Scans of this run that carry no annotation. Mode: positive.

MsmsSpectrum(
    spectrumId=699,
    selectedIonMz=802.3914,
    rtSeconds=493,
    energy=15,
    peak_list=[(86.0999, 48), (188.0919, 21), (194.0794, 18), (198.9753, 17), (267.1837, 23), (289.9820, 17), (295.0881, 21), (337.2686, 61), (340.7888, 20), (350.1465, 23), (361.0351, 100), (414.2714, 21), (457.2315, 36), (468.9522, 23), (497.7846, 51), (499.1071, 17), (515.9297, 18), (556.2963, 26), (559.6135, 17), (575.7557, 25), (625.1344, 24), (657.1624, 17), (663.2059, 25), (677.3624, 21), (681.3428, 16), (684.2816, 30), (687.3549, 16), (718.5153, 16), (734.2485, 29), (746.1547, 18), (762.5937, 57), (765.8166, 23), (766.8235, 17), (784.1707, 20), (788.4095, 30), (797.0994, 43)]
)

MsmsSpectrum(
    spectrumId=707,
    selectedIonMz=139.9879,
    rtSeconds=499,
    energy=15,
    peak_list=[(98.0958, 45), (100.9603, 38), (112.0100, 55), (125.0087, 100)]
)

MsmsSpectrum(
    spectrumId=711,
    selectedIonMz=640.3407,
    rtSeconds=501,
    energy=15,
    peak_list=[(82.0671, 16), (86.0973, 36), (104.1053, 26), (136.9979, 13), (165.1264, 16), (170.0784, 14), (178.1237, 19), (198.8686, 21), (206.1039, 19), (243.1166, 14), (272.1219, 17), (286.1773, 29), (286.9900, 41), (287.9503, 31), (305.9765, 100), (331.0475, 16), (337.2687, 34), (339.0934, 14), (346.1471, 18), (402.0816, 21), (433.2964, 14), (450.8025, 17), (461.1940, 32), (461.2475, 16), (462.2007, 15), (483.2441, 28), (497.1540, 15), (538.2855, 37), (556.2867, 33), (556.2993, 16), (561.2332, 21), (577.0201, 14), (623.1992, 14), (625.2307, 17), (631.0410, 17), (632.9758, 21)]
)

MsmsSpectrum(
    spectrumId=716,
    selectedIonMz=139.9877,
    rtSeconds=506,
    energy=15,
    peak_list=[(93.0743, 50), (115.0513, 87), (115.0561, 100), (116.9699, 64)]
)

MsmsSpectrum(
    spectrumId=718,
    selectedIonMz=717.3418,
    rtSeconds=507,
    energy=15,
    peak_list=[(74.0577, 20), (117.0668, 16), (143.0830, 26), (203.1770, 12), (244.0892, 12), (260.9838, 15), (263.2448, 15), (282.1180, 14), (288.1244, 16), (289.0563, 12), (308.2940, 20), (329.1523, 19), (333.1834, 21), (377.0932, 21), (379.9055, 16), (446.7106, 20), (448.0649, 11), (461.2053, 13), (480.0461, 12), (486.8360, 18), (498.1411, 14), (504.9968, 14), (521.4704, 17), (530.7201, 18), (532.1489, 12), (543.0989, 11), (554.4065, 14), (564.8535, 11), (605.2879, 22), (622.8001, 23), (624.3199, 15), (633.8261, 16), (634.2195, 11), (640.2106, 12), (704.3587, 34), (717.3427, 100)]
)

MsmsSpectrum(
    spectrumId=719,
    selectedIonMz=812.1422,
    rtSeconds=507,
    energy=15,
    peak_list=[(93.0710, 27), (95.0846, 18), (119.0847, 30), (145.0989, 21), (161.0941, 17), (161.1329, 20), (185.0916, 19), (203.0027, 23), (205.1987, 41), (247.1648, 17), (262.0769, 27), (278.0058, 21), (427.1636, 20), (437.9696, 35), (439.3551, 100), (446.7024, 35), (483.2421, 57), (493.1686, 23), (520.3405, 39), (542.3264, 39), (563.5792, 34), (597.1906, 16), (613.2178, 18), (616.4149, 36), (617.6254, 25), (644.2656, 21), (664.9239, 17), (686.2579, 21), (693.3163, 22), (711.6257, 21), (718.4584, 26), (741.2415, 26), (754.0895, 20), (762.0627, 43), (782.6078, 17), (784.3827, 21)]
)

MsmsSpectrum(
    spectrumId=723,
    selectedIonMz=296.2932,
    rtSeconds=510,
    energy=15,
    peak_list=[(71.9408, 38), (75.9365, 31), (91.0555, 37), (98.9505, 29), (107.0877, 43), (108.0475, 100), (117.0704, 70), (122.0610, 41), (131.0855, 57), (133.1037, 85), (136.0597, 30), (146.9448, 39), (149.0231, 65), (161.1169, 41), (169.9762, 27), (195.9446, 35), (196.0101, 41), (202.1324, 35), (214.8102, 35), (219.8711, 28), (220.0790, 46), (220.9525, 28), (239.0742, 26), (257.1448, 48), (261.2139, 35), (277.0542, 28), (280.7571, 67), (282.0692, 28), (285.8059, 46), (287.0224, 37)]
)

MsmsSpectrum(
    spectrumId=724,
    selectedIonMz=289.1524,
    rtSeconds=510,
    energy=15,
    peak_list=[(106.0731, 49), (115.9673, 45), (136.0235, 58), (147.0774, 48), (151.9996, 37), (155.9148, 37), (161.0970, 100), (161.9662, 73), (165.1233, 90), (166.0609, 44), (183.0339, 43), (202.9658, 59), (204.1601, 46), (206.8494, 37), (207.0685, 58), (222.9414, 34), (224.1734, 41), (224.8558, 37), (230.0967, 61), (246.9801, 41), (259.0878, 44), (260.1339, 46), (269.0600, 46), (272.1602, 51), (275.1171, 49)]
)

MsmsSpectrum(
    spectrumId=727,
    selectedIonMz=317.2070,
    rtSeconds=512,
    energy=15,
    peak_list=[(50.9111, 27), (72.0938, 39), (79.8697, 26), (84.1086, 28), (84.9906, 25), (94.9923, 29), (95.0314, 60), (116.9343, 25), (120.9841, 27), (121.1024, 29), (123.8908, 55), (132.0887, 36), (136.0444, 32), (137.9825, 24), (141.0768, 55), (148.8775, 32), (156.8450, 26), (167.9958, 27), (181.0757, 34), (186.1182, 45), (190.1407, 24), (196.7774, 36), (197.0964, 26), (203.2092, 38), (209.1679, 34), (221.9342, 28), (231.8891, 37), (232.8670, 36), (235.0339, 33), (254.8715, 25), (263.0888, 24), (271.0460, 27), (279.2936, 40), (288.9891, 27), (310.7818, 27), (317.2058, 100)]
)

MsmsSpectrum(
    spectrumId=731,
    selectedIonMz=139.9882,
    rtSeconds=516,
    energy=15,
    peak_list=[(98.9606, 54), (98.9839, 100), (122.0968, 33), (136.0693, 36)]
)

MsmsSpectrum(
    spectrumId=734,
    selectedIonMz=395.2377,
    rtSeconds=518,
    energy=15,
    peak_list=[(63.9930, 26), (136.9858, 24), (141.0739, 40), (172.9867, 23), (189.1035, 25), (192.0265, 25), (204.2573, 24), (209.0760, 42), (226.1640, 20), (229.1085, 24), (242.1541, 38), (247.0247, 20), (247.0922, 28), (251.7221, 32), (253.1971, 19), (256.1167, 19), (258.9787, 29), (259.8094, 35), (263.1101, 25), (265.1176, 23), (267.2458, 24), (276.0741, 29), (276.1316, 19), (303.2325, 48), (313.0739, 19), (334.1048, 20), (349.2290, 39), (350.2420, 24), (350.8000, 34), (357.1400, 19), (376.4373, 22), (377.2020, 36), (383.2135, 42), (385.7483, 23), (389.1190, 29), (395.2411, 100)]
)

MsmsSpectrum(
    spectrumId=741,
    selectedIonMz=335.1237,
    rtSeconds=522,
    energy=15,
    peak_list=[(67.0533, 41), (77.0386, 25), (92.0569, 100), (112.0355, 20), (118.8910, 23), (131.8402, 20), (135.0574, 19), (145.0895, 92), (148.9887, 89), (166.0771, 46), (184.0025, 27), (187.1339, 19), (197.0073, 35), (203.1793, 20), (205.0293, 25), (213.1698, 33), (218.0673, 30), (224.9987, 22), (229.0192, 37), (234.1242, 38), (234.8315, 29), (235.1492, 71), (236.8273, 24), (238.9815, 20), (242.0662, 19), (249.0554, 24), (255.0669, 54), (260.2388, 57), (264.0894, 24), (280.0934, 19), (292.1509, 19), (309.0659, 35), (319.1942, 29), (320.2038, 32), (335.1205, 24)]
)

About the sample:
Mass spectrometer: Waters SYNAPT G2-S
